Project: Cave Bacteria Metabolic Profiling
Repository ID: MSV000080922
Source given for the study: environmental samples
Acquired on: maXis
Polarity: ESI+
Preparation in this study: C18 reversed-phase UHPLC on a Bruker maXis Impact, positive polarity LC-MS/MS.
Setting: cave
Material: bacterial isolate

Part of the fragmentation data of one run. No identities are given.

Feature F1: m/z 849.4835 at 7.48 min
123.1164	41
243.2323	40
297.2422	121
299.2572	999
300.2606	218
301.2635	38

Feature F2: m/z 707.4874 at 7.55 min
105.0688	48
134.0897	56
136.0905	51
162.9098	42
205.1226	49
217.1306	47
218.0748	40
244.0960	40
327.2289	51
367.1536	41
379.3343	43
381.2526	52
396.9914	46
441.3177	41
496.3105	41
556.6585	46
583.8265	45
588.3741	42
599.1022	45
622.0207	64
668.3250	46
707.4877	999

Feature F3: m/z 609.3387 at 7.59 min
95.0856	23
109.1148	23
116.0743	29
126.0519	27
201.1619	23
230.1219	25
253.2231	23
293.2078	23
301.1361	24
321.2442	35
322.2379	29
327.2275	130
328.2310	41
329.2299	30
352.0727	23
381.2607	63
444.1783	24
466.1481	30
467.3682	42
495.3675	24
534.3013	24
609.3378	999

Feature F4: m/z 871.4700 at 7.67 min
84.0955	34
109.1000	40
123.1168	34
162.8387	34
176.9907	52
195.0062	37
243.2281	63
256.9569	101
274.9684	956
299.2580	999
300.2619	161
301.2639	93
373.2304	39
555.2032	57
571.2003	48
573.2164	805
574.2229	330
575.2203	103
621.9987	33
835.9556	35
869.4559	44
871.4697	212

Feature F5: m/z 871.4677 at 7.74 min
176.9893	53
195.0053	44
243.2331	45
256.9578	39
274.9679	829
275.9804	80
276.9698	49
299.2573	999
299.3066	32
300.2603	175
301.2648	41
349.0097	32
401.2061	36
555.2075	36
571.2017	39
573.2180	703
574.2203	240
869.4540	32
871.4669	247

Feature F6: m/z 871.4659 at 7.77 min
111.1182	44
195.0002	37
207.2092	37
256.9576	132
274.9690	846
275.9725	72
276.9743	34
299.2572	999
300.2608	242
348.9984	45
401.1941	43
467.3044	52
555.2034	42
571.2045	68
573.2188	705
574.2269	154
575.2286	83
871.4645	120

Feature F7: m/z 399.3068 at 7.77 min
121.0347	102
126.0542	107
135.1160	96
143.1193	102
156.9947	117
158.9509	123
160.9873	112
165.1194	106
187.9443	97
195.0990	97
229.1460	97
239.0717	97
245.1157	119
251.1839	96
269.9220	107
312.3008	101
326.3662	97
332.3254	99
341.2516	96
383.0405	102
397.3241	114
399.3075	999

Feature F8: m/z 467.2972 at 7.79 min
80.9483	39
125.8801	37
126.1010	35
136.1159	46
155.0679	71
165.0911	35
183.0996	204
184.1020	40
273.9767	39
297.1664	753
298.1699	192
307.1865	342
307.2385	41
308.1927	36
309.1944	42
324.8095	40
325.1965	286
327.2033	46
327.2285	34
335.2145	42
449.0807	37
467.2971	999

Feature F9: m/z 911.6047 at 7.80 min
101.0693	42
212.8230	37
220.0871	46
222.8766	37
229.1189	40
264.3018	39
297.1650	74
297.2394	41
299.2551	143
300.2546	48
304.3049	40
307.1847	55
325.2754	37
356.9319	40
422.2078	38
467.2957	999
468.3013	228
469.3070	95
702.0330	37
738.2006	41
756.7372	37
909.4342	57

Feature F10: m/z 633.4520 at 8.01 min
81.0700	78
109.0961	67
133.0903	77
178.0102	63
195.1101	79
239.2439	82
261.2216	75
287.0934	70
301.1364	117
302.1366	71
305.1448	118
305.2498	85
321.2336	83
327.2267	224
329.2299	106
339.1594	72
351.2509	177
352.2585	63
361.1998	78
495.4561	66
630.3154	67
633.4508	999

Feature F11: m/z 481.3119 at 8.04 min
95.0856	70
121.1003	55
129.1008	58
136.0614	55
152.8433	63
183.0997	164
184.1044	61
197.1133	97
198.1482	59
265.2139	57
282.0802	56
297.1657	77
307.1850	71
310.3368	59
311.1822	607
312.1853	183
321.2050	139
325.1993	247
335.2183	64
339.2107	192
359.0065	55
481.3120	999

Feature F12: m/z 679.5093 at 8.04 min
305.2456	122
349.2371	35
349.2675	50
351.2490	999
352.2523	311
353.2604	38
677.4754	36

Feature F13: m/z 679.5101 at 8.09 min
305.2432	130
349.2324	41
349.2712	33
351.2493	999
352.2520	146
353.2599	67
677.4744	43

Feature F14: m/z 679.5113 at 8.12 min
116.0722	40
117.0895	30
133.0927	43
144.9538	31
162.1015	31
305.2432	139
306.2484	40
326.2729	31
347.3261	32
349.2368	45
349.2692	44
350.2271	39
350.2681	45
351.2495	999
351.9647	30
352.2529	289
353.2609	160
354.2645	37
375.2417	45
606.0505	34
621.4984	33

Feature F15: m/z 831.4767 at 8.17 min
58.9373	38
95.0876	64
129.1009	34
136.0650	32
150.0499	32
155.0081	50
158.1301	38
171.1435	35
243.2253	56
244.2390	36
285.2438	146
299.2574	999
299.3144	54
300.2606	133
301.2669	50
351.2530	44
435.2483	40
493.1539	36
497.2742	73
500.2819	34
519.2481	44
574.2177	43

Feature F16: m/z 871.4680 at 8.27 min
195.0004	37
243.2318	51
256.9578	143
274.9683	602
299.2571	943
300.2602	271
301.2639	32
349.0030	58
555.2082	92
573.2176	999
574.2223	258
575.2281	47
871.4672	388

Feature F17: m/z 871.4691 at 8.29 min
176.9900	52
195.0008	76
243.2289	42
256.9601	208
274.9682	795
275.9699	54
299.2575	999
299.3197	34
300.2599	181
301.2658	59
349.0052	76
401.2099	70
419.2161	41
475.2432	33
493.2581	49
555.2095	102
556.2107	43
573.2181	980
573.3081	43
574.2211	445
575.2244	56
871.4670	381

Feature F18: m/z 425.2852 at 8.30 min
111.0794	71
120.0438	90
124.8985	82
140.0704	84
147.1228	72
153.1383	70
163.1483	65
170.0417	72
180.0660	77
190.1333	70
213.0260	66
215.9254	77
231.2298	65
233.0833	75
256.2592	69
265.0973	70
291.8820	71
300.1340	77
326.7648	70
347.8225	101
349.1360	66
425.2853	999

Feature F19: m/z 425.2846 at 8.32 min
121.0675	114
127.0873	125
131.0868	95
137.0963	224
147.0891	103
148.0453	120
152.0579	125
168.1316	97
186.0172	101
198.0587	136
271.1638	105
299.8277	116
312.0901	103
324.3187	105
373.3572	97
380.0546	112
380.3841	110
381.2396	153
384.0331	110
422.6776	121
423.2729	125
425.2875	999

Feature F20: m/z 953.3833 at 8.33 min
120.0853	175
220.0576	133
256.9557	143
260.9199	131
299.2567	999
299.2944	202
300.2602	185
322.8774	364
340.8813	143
387.2143	145
394.9026	246
495.2259	128
495.3230	433
499.2994	141
517.3098	147
519.2692	152
523.1447	138
566.1046	155
591.1194	244
621.1368	244
622.1177	131
917.3641	160

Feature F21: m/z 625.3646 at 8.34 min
455.9857	31
475.9917	42
477.9861	52
540.0049	123
541.0064	52
558.0137	49
622.0287	999
623.0306	308

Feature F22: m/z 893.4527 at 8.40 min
155.0976	144
171.1398	123
177.1677	118
198.9745	240
218.9384	116
278.9384	153
279.8311	111
296.9507	285
297.2453	250
299.2574	999
300.2627	332
358.9408	106
423.1892	243
441.1981	178
485.2748	116
496.3396	134
515.2393	188
577.1829	285
578.2067	118
595.1971	778
596.2066	269
893.4539	776

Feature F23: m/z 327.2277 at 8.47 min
95.0855	178
96.0864	108
97.0983	100
114.1251	108
123.1144	107
148.0863	113
172.0877	90
174.1040	115
180.0890	93
198.8819	90
209.8811	93
210.2268	108
224.1425	95
226.1707	86
252.0603	107
261.2149	91
265.2428	105
283.0523	86
285.2822	98
311.2968	103
325.2063	95
327.2265	999

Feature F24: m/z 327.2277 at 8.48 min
94.0726	113
97.0278	135
107.0565	108
119.0875	141
122.0558	108
135.0928	101
139.1145	89
163.1432	108
165.1142	115
177.1654	101
181.1318	106
181.8602	116
193.1658	106
202.1921	92
211.1473	104
223.1556	115
227.1852	92
238.0837	111
240.9755	101
284.1403	116
325.2083	132
327.2282	999

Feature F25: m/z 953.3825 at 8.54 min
172.9547	110
260.9222	110
297.2423	232
299.2566	999
300.2575	319
322.8791	221
323.8750	124
340.8891	515
378.9059	159
394.8999	344
490.1787	102
537.2071	134
549.1170	126
566.1054	172
567.1078	141
581.1066	113
591.1223	232
620.1141	156
621.1319	137
637.1242	166
917.3470	131
953.3910	102

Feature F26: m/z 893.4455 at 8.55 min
95.0817	99
278.9381	289
296.9561	125
299.2564	999
299.3102	83
300.2651	245
300.8889	122
312.9054	85
334.8960	138
340.2426	82
423.1889	255
507.2997	92
509.3443	242
515.2424	185
551.1990	83
577.1854	191
595.1996	568
596.2044	252
600.1525	83
716.2084	86
875.4445	90
893.4473	695

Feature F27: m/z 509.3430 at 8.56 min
136.0904	21
147.1131	22
163.1508	25
183.1020	83
193.1237	40
197.1136	158
197.1644	25
220.0988	21
245.0751	22
256.2601	22
257.2547	24
296.0740	21
325.1981	177
335.2185	108
336.2180	38
339.2138	670
340.2157	124
341.2172	41
349.2323	124
376.2625	22
468.3693	29
509.3426	999

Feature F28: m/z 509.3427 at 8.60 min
115.0784	33
165.0862	44
181.0888	37
183.0977	143
197.1124	91
239.2368	43
256.2557	49
257.2468	83
283.2643	35
285.2065	32
311.1282	34
311.1845	50
325.1969	141
326.1994	37
335.2188	249
336.2216	54
339.2123	497
339.2666	34
340.2153	128
349.2298	91
350.2345	84
509.3430	999

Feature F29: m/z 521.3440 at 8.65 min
124.0889	86
132.1092	103
153.1210	88
155.0703	86
183.0957	129
195.0655	95
200.1143	84
239.0876	88
299.2461	92
309.8115	89
323.1797	166
325.1569	91
325.1968	195
326.1973	158
335.0629	95
335.2189	111
351.2109	642
352.2157	274
361.2313	284
380.2597	96
519.2824	112
521.3423	999

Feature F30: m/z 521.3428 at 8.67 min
84.0536	56
111.1129	54
121.1089	83
136.0617	62
147.1147	64
166.0528	59
183.0974	325
209.1225	54
229.1518	57
307.1686	61
325.1959	310
326.1971	145
351.2115	332
352.2227	160
361.2333	345
362.2374	67
363.2462	85
423.2237	54
459.8007	54
481.2730	62
519.2998	90
521.3398	999
